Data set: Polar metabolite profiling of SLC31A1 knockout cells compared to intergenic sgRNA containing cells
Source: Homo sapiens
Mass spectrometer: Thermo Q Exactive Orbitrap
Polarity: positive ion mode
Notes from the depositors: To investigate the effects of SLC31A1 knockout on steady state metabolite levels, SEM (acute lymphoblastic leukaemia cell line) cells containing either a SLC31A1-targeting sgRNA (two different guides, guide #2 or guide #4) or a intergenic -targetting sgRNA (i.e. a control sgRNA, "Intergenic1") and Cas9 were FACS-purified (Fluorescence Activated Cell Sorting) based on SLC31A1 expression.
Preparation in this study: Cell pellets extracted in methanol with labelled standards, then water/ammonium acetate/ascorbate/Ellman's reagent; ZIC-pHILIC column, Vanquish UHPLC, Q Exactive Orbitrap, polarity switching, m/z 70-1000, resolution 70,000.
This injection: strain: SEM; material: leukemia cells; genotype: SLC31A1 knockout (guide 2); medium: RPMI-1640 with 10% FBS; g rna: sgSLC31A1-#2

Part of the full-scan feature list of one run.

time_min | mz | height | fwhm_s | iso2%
8.62 | 344.993 | 1.2e5 | 8 | -
8.62 | 364.016 | 1.2e5 | 9 | -
8.62 | 305.097 | 1.2e5 | 13 | -
8.64 | 156.029 | 7.7e5 | 15 | -
8.64 | 258.058 | 7.3e5 | 25 | -
8.64 | 336.053 | 5.3e5 | 8 | -
8.64 | 719.056 | 5.0e5 | 8 | -
8.64 | 263.076 | 4.6e5 | 13 | -
8.64 | 227.055 | 4.5e5 | 15 | -
8.64 | 143.034 | 4.0e5 | 15 | -
8.64 | 209.044 | 3.2e5 | 14 | -
8.64 | 503.050 | 3.1e5 | 10 | -
8.64 | 191.066 | 2.9e5 | 14 | -
8.64 | 287.043 | 2.3e5 | 9 | -
8.64 | 288.055 | 2.1e5 | 9 | -
8.64 | 188.055 | 1.8e5 | 16 | -
8.64 | 251.988 | 1.6e5 | 17 | -
8.64 | 264.071 | 1.6e5 | 13 | -
8.64 | 656.068 | 1.3e5 | 5 | -
8.64 | 366.031 | 1.2e5 | 9 | -
8.66 | 717.059 | 1.1e6 | 8 | -
8.66 | 338.050 | 1.1e6 | 8 | -
8.66 | 446.053 | 1.0e6 | 8 | -
8.66 | 709.071 | 1.0e6 | 8 | -
8.66 | 444.056 | 1.0e6 | 8 | -
8.66 | 203.055 | 9.4e5 | 15 | -
8.66 | 340.046 | 9.1e5 | 8 | -
8.66 | 499.056 | 8.7e5 | 8 | -
8.66 | 448.050 | 6.8e5 | 8 | -
8.66 | 174.040 | 6.8e5 | 12 | -
8.66 | 501.053 | 6.7e5 | 8 | -
8.66 | 497.059 | 6.7e5 | 8 | -
8.66 | 263.087 | 5.8e5 | 28 | -
8.66 | 214.032 | 5.1e5 | 8 | -
8.66 | 179.040 | 3.9e5 | 9 | -
8.66 | 393.050 | 3.9e5 | 8 | -
8.66 | 342.044 | 3.5e5 | 8 | -
8.66 | 285.047 | 3.4e5 | 8 | -
8.66 | 450.047 | 3.2e5 | 8 | -
8.66 | 185.044 | 3.1e5 | 15 | -
8.66 | 442.058 | 3.1e5 | 8 | -
8.66 | 707.074 | 2.6e5 | 6 | -
8.66 | 495.062 | 2.5e5 | 8 | -
8.66 | 449.038 | 2.2e5 | 14 | -
8.66 | 721.053 | 2.1e5 | 7 | -
8.66 | 283.049 | 2.1e5 | 9 | -
8.66 | 134.019 | 2.1e5 | 13 | -
8.66 | 167.081 | 2.0e5 | 35 | -
8.66 | 113.023 | 1.9e5 | 14 | -
8.66 | 179.034 | 1.9e5 | 13 | -
8.66 | 658.065 | 1.8e5 | 9 | -
8.66 | 607.059 | 1.8e5 | 6 | -
8.66 | 660.062 | 1.8e5 | 8 | -
8.66 | 662.059 | 1.8e5 | 8 | -
8.66 | 395.046 | 1.7e5 | 8 | -
8.66 | 552.060 | 1.7e5 | 10 | -
8.66 | 312.092 | 1.7e5 | 10 | -
8.66 | 209.077 | 1.6e5 | 5 | -
8.66 | 405.062 | 1.6e5 | 10 | -
8.66 | 605.062 | 1.4e5 | 9 | -
8.66 | 181.037 | 1.4e5 | 5 | -
8.66 | 201.039 | 1.4e5 | 10 | -
8.66 | 205.118 | 1.3e5 | 12 | -
8.66 | 289.103 | 1.2e5 | 32 | -
8.68 | 177.043 | 3.9e5 | 10 | -
8.68 | 391.052 | 3.1e5 | 9 | -
8.68 | 167.034 | 2.9e5 | 16 | -
8.68 | 157.049 | 2.7e5 | 13 | -
8.68 | 210.061 | 2.6e5 | 7 | -
8.68 | 291.068 | 2.1e5 | 13 | -
8.68 | 236.998 | 1.5e5 | 12 | -
8.68 | 85.028 | 1.5e5 | 15 | -
8.68 | 212.078 | 1.3e5 | 13 | -
8.70 | 218.066 | 1.1e6 | 14 | -
8.70 | 274.092 | 1.0e6 | 15 | -
8.70 | 183.076 | 5.9e5 | 17 | -
8.70 | 238.092 | 5.7e5 | 13 | -
8.70 | 174.998 | 3.2e5 | 12 | -
8.70 | 265.103 | 2.9e5 | 27 | -
8.70 | 273.058 | 1.9e5 | 28 | -
8.70 | 198.011 | 1.6e5 | 15 | -
8.70 | 302.070 | 1.5e5 | 6 | -
8.70 | 166.090 | 1.5e5 | 14 | -
8.70 | 176.055 | 1.4e5 | 14 | -
8.70 | 319.063 | 1.3e5 | 13 | -
8.70 | 450.023 | 1.3e5 | 7 | -
8.72 | 206.066 | 1.1e6 | 8 | -
8.72 | 148.060 | 6.3e5 | 30 | -
8.72 | 262.092 | 5.9e5 | 32 | -
8.72 | 261.058 | 4.5e5 | 14 | -
8.72 | 314.084 | 3.6e5 | 12 | -
8.72 | 213.087 | 3.0e5 | 23 | -
8.72 | 287.087 | 2.1e5 | 13 | -
8.72 | 221.065 | 1.8e5 | 13 | -
8.72 | 338.341 | 1.5e5 | 24 | -
8.72 | 260.087 | 1.3e5 | 6 | -
8.72 | 216.098 | 1.3e5 | 16 | -
8.72 | 262.144 | 1.1e5 | 14 | -
8.74 | 285.058 | 6.4e5 | 10 | -
8.74 | 292.102 | 5.5e5 | 15 | -
8.74 | 112.039 | 4.7e5 | 12 | -
8.74 | 323.071 | 2.9e5 | 12 | -
8.74 | 212.015 | 2.7e5 | 16 | -
8.74 | 212.179 | 2.6e5 | 25 | -
8.74 | 401.214 | 2.1e5 | 22 | -
8.74 | 212.112 | 1.8e5 | 25 | -
8.74 | 118.050 | 1.7e5 | 22 | -
8.74 | 161.056 | 1.6e5 | 32 | -
8.74 | 277.179 | 1.6e5 | 81 | -
8.74 | 228.050 | 1.6e5 | 18 | -
8.74 | 398.064 | 1.3e5 | 6 | -
8.74 | 212.075 | 1.2e5 | 6 | -
8.74 | 165.066 | 1.2e5 | 15 | -
8.76 | 135.055 | 1.1e6 | 12 | -
8.76 | 332.146 | 4.7e5 | 9 | -
8.76 | 375.198 | 4.7e5 | 10 | -
8.76 | 240.142 | 4.2e5 | 89 | -
8.76 | 197.056 | 4.0e5 | 15 | -
8.76 | 168.065 | 3.8e5 | 15 | -
8.76 | 277.102 | 3.5e5 | 32 | -
8.76 | 212.081 | 2.9e5 | 22 | -
8.76 | 365.206 | 2.8e5 | 90 | -
8.76 | 122.024 | 2.3e5 | 10 | -
8.76 | 275.123 | 2.1e5 | 10 | -
8.76 | 317.181 | 1.8e5 | 8 | -
8.76 | 263.123 | 1.7e5 | 17 | -
8.76 | 150.027 | 1.5e5 | 42 | -
8.76 | 230.113 | 1.5e5 | 15 | -
8.78 | 170.045 | 7.0e5 | 13 | -
8.78 | 250.988 | 3.1e5 | 8 | -
8.78 | 328.113 | 1.9e5 | 8 | -
8.78 | 172.097 | 1.5e5 | 79 | -
8.78 | 256.081 | 1.4e5 | 23 | -
8.78 | 238.180 | 1.2e5 | 7 | -
8.78 | 440.060 | 1.1e5 | 6 | -
8.78 | 373.207 | 1.1e5 | 8 | -
8.80 | 310.113 | 6.3e5 | 13 | -
8.80 | 117.076 | 5.1e5 | 6 | -
8.80 | 137.071 | 4.7e5 | 22 | -
8.80 | 155.107 | 3.9e5 | 142 | -
8.80 | 259.025 | 1.9e5 | 5 | -
8.80 | 98.984 | 1.4e5 | 13 | -
8.82 | 332.095 | 5.0e5 | 12 | -
8.82 | 124.073 | 3.7e5 | 12 | -
8.82 | 225.050 | 2.0e5 | 13 | -
8.82 | 395.015 | 1.9e5 | 20 | -
8.82 | 73.065 | 1.9e5 | 118 | -
8.82 | 270.034 | 1.5e5 | 7 | -
8.82 | 181.061 | 1.2e5 | 24 | -
8.82 | 163.088 | 1.2e5 | 8 | -
8.84 | 157.074 | 4.5e5 | 12 | -
8.84 | 268.036 | 4.1e5 | 7 | -
8.84 | 231.047 | 2.9e5 | 12 | -
8.84 | 100.055 | 2.3e5 | 15 | -
8.84 | 178.059 | 1.3e5 | 6 | -
8.86 | 218.113 | 8.1e5 | 15 | -
8.86 | 117.076 | 6.6e5 | 5 | -
8.86 | 117.082 | 3.9e5 | 10 | -
8.86 | 327.008 | 3.9e5 | 148 | -
8.86 | 414.064 | 2.7e5 | 8 | -
8.86 | 88.060 | 2.3e5 | 9 | -
8.86 | 120.095 | 2.2e5 | 13 | -
8.86 | 100.039 | 2.0e5 | 17 | -
8.86 | 102.071 | 1.5e5 | 10 | -
8.86 | 120.044 | 1.5e5 | 12 | -
8.86 | 156.025 | 1.4e5 | 9 | -
8.87 | 133.074 | 7.3e5 | 6 | -
8.87 | 284.106 | 5.7e5 | 9 | -
8.87 | 361.087 | 4.4e5 | 8 | -
8.87 | 390.060 | 4.3e5 | 20 | -
8.87 | 98.984 | 4.0e5 | 6 | -
8.87 | 258.132 | 3.3e5 | 3 | -
8.87 | 86.096 | 3.1e5 | 8 | -
8.87 | 255.058 | 2.8e5 | 12 | -
8.87 | 89.068 | 2.6e5 | 9 | -
8.87 | 82.052 | 1.9e5 | 14 | -
8.87 | 283.110 | 1.7e5 | 5 | -
8.87 | 270.110 | 1.4e5 | 10 | -
8.87 | 155.118 | 1.4e5 | 10 | -
8.87 | 355.022 | 1.4e5 | 6 | -
8.87 | 416.997 | 1.3e5 | 12 | -
8.89 | 104.107 | 1.2e6 | 13 | -
8.89 | 296.065 | 3.8e5 | 13 | -
8.89 | 233.056 | 3.3e5 | 13 | -
8.89 | 71.073 | 2.8e5 | 6 | -
8.89 | 343.164 | 1.4e5 | 7 | -
8.89 | 219.175 | 1.2e5 | 7 | -
8.91 | 259.107 | 1.0e6 | 13 | -
8.91 | 175.072 | 4.6e5 | 12 | -
8.91 | 165.094 | 3.7e5 | 15 | -
8.91 | 432.142 | 3.1e5 | 10 | -
8.91 | 84.044 | 3.0e5 | 8 | -
8.91 | 114.066 | 2.9e5 | 13 | -
8.91 | 199.180 | 2.0e5 | 33 | -
8.91 | 224.128 | 1.5e5 | 165 | -
8.91 | 221.018 | 1.5e5 | 13 | -
8.91 | 469.197 | 1.5e5 | 10 | -
8.91 | 357.062 | 1.3e5 | 22 | -
8.93 | 215.066 | 1.1e6 | 15 | -
8.93 | 133.074 | 9.1e5 | 9 | -
